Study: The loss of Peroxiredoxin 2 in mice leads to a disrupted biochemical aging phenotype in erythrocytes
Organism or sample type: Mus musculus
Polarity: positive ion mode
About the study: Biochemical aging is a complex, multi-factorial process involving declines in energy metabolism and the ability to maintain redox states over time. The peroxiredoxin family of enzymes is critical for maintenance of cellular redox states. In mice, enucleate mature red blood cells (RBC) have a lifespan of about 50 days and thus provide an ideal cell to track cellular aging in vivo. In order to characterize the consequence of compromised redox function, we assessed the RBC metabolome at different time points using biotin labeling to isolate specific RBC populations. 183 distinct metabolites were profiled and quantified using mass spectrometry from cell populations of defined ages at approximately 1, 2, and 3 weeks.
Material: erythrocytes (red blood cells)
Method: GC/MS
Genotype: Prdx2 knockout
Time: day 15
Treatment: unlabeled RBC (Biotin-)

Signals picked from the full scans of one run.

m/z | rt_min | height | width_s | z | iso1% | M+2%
55.2 | 11.55 | 7.3e4 | 2 | - | - | -
131.2 | 11.55 | 6.3e4 | 2 | - | - | -
302.9 | 11.55 | 6.3e4 | 1 | - | - | -
206.0 | 11.55 | 6.3e4 | 1 | - | - | -
204.2 | 11.55 | 2.9e5 | 1 | - | - | -
216.5 | 11.55 | 2.6e5 | 1 | - | - | -
72.3 | 11.55 | 2.2e5 | 1 | - | - | -
75.1 | 11.55 | 2.2e5 | 8 | - | - | -
319.2 | 11.55 | 1.8e5 | 1 | 1 | 25 | 11
265.2 | 11.55 | 1.8e5 | 1 | - | - | -
74.1 | 11.55 | 1.7e5 | 1 | - | - | -
206.5 | 11.55 | 1.7e5 | 2 | - | - | -
304.2 | 11.55 | 1.3e5 | 2 | - | - | -
146.2 | 11.55 | 9.9e4 | 2 | - | - | -
190.4 | 11.55 | 9.4e4 | 2 | - | - | -
205.1 | 11.55 | 9.2e4 | 1 | - | - | -
291.1 | 11.55 | 9.2e4 | 1 | - | - | -
129.1 | 11.55 | 8.2e4 | 1 | - | - | -
393.3 | 11.55 | 6.9e4 | 1 | - | - | -
298.9 | 11.56 | 7.8e4 | 1 | - | - | -
299.3 | 11.57 | 7.7e4 | 1 | - | - | -
146.0 | 11.60 | 7.5e4 | 2 | - | - | -
133.2 | 11.62 | 2.9e5 | 1 | - | - | -
90.1 | 11.62 | 2.9e5 | 1 | - | - | -
117.0 | 11.62 | 1.6e5 | 1 | - | - | -
70.1 | 11.62 | 1.6e5 | 2 | - | - | -
56.1 | 11.62 | 1.5e5 | 1 | - | - | -
89.2 | 11.62 | 1.5e5 | 1 | - | - | -
69.1 | 11.62 | 1.4e5 | 2 | - | - | -
85.2 | 11.62 | 1.1e5 | 1 | - | - | -
106.1 | 11.62 | 9.1e4 | 1 | - | - | -
134.2 | 11.62 | 7.9e4 | 1 | - | - | -
83.1 | 11.62 | 7.0e4 | 1 | - | - | -
72.3 | 11.62 | 6.9e4 | 1 | - | - | -
71.1 | 11.63 | 2.8e5 | 1 | - | - | -
78.1 | 11.63 | 2.3e5 | 2 | - | - | -
119.1 | 11.63 | 1.9e5 | 1 | - | - | -
273.7 | 11.63 | 1.4e5 | 2 | - | - | -
79.2 | 11.63 | 1.4e5 | 1 | 1 | 13 | 27
76.9 | 11.63 | 1.1e5 | 2 | - | - | -
65.1 | 11.63 | 1.0e5 | 1 | - | - | -
53.1 | 11.63 | 8.3e4 | 2 | - | - | -
148.2 | 11.63 | 8.0e4 | 5 | - | - | -
299.2 | 11.63 | 6.7e4 | 2 | - | - | -
67.1 | 11.63 | 6.4e4 | 2 | - | - | -
281.1 | 11.64 | 1.2e5 | 4 | - | - | -
221.1 | 11.64 | 7.1e4 | 2 | - | - | -
72.0 | 11.64 | 7.2e4 | 3 | - | - | -
206.7 | 11.67 | 1.8e5 | 1 | - | - | -
209.1 | 11.68 | 1.2e5 | 2 | - | - | -
74.1 | 11.72 | 7.3e4 | 4 | - | - | -
221.2 | 11.72 | 6.4e4 | 1 | - | - | -
146.7 | 11.73 | 1.6e5 | 1 | - | - | -
72.3 | 11.78 | 8.1e4 | 3 | - | - | -
148.1 | 11.78 | 7.2e4 | 3 | - | - | -
96.2 | 11.79 | 6.4e4 | 2 | - | - | -
299.1 | 11.79 | 1.2e5 | 3 | - | - | -
149.2 | 11.80 | 7.3e4 | 2 | - | - | -
327.2 | 11.83 | 8.6e4 | 1 | - | - | -
103.2 | 11.83 | 6.3e4 | 1 | - | - | -
69.1 | 11.84 | 6.8e4 | 3 | - | - | -
96.1 | 11.87 | 7.5e4 | 4 | - | - | -
282.1 | 11.88 | 6.6e4 | 1 | - | - | -
149.2 | 11.89 | 6.9e4 | 1 | - | - | -
191.1 | 11.90 | 6.8e4 | 3 | - | - | -
66.1 | 11.91 | 6.3e4 | 1 | - | - | -
148.1 | 11.91 | 7.2e4 | 2 | - | - | -
206.3 | 11.92 | 6.9e4 | 5 | - | - | -
298.2 | 11.93 | 2.4e5 | 1 | - | - | -
95.9 | 11.93 | 8.3e4 | 1 | - | - | -
211.2 | 11.93 | 2.8e5 | 1 | - | - | -
297.0 | 11.93 | 2.6e5 | 1 | - | - | -
387.1 | 11.93 | 1.4e5 | 1 | - | - | -
315.2 | 11.93 | 1.2e5 | 1 | 1 | 29 | -
74.2 | 11.93 | 1.2e5 | 4 | - | - | -
217.0 | 11.93 | 9.9e4 | 1 | - | - | -
314.3 | 11.93 | 6.4e4 | 2 | - | - | -
69.2 | 11.96 | 6.9e4 | 3 | - | - | -
56.2 | 11.96 | 1.2e5 | 1 | - | - | -
57.1 | 11.96 | 8.1e4 | 1 | - | - | -
96.0 | 11.97 | 6.6e4 | 2 | - | - | -
206.3 | 11.97 | 8.7e4 | 2 | - | - | -
208.1 | 11.98 | 1.6e5 | 2 | - | - | -
221.3 | 12.01 | 7.8e4 | 4 | - | - | -
146.7 | 12.01 | 2.8e5 | 2 | - | - | -
281.1 | 12.01 | 1.2e5 | 7 | - | - | -
72.3 | 12.02 | 2.2e5 | 1 | - | - | -
211.1 | 12.02 | 1.6e5 | 2 | - | - | -
217.3 | 12.02 | 9.7e4 | 2 | - | - | -
148.1 | 12.02 | 9.4e4 | 2 | - | - | -
341.3 | 12.02 | 9.2e4 | 1 | - | - | -
255.1 | 12.02 | 8.8e4 | 1 | - | - | -
221.0 | 12.02 | 8.6e4 | 1 | - | - | -
227.2 | 12.02 | 2.0e5 | 1 | - | - | -
342.2 | 12.02 | 1.9e5 | 1 | - | - | -
191.1 | 12.02 | 1.9e5 | 1 | 1 | 19 | -
315.3 | 12.02 | 1.2e5 | 1 | 1 | 33 | -
243.2 | 12.02 | 1.2e5 | 1 | 1 | 18 | 14
343.2 | 12.02 | 9.8e4 | 1 | - | - | -
193.1 | 12.02 | 8.4e4 | 1 | - | - | -
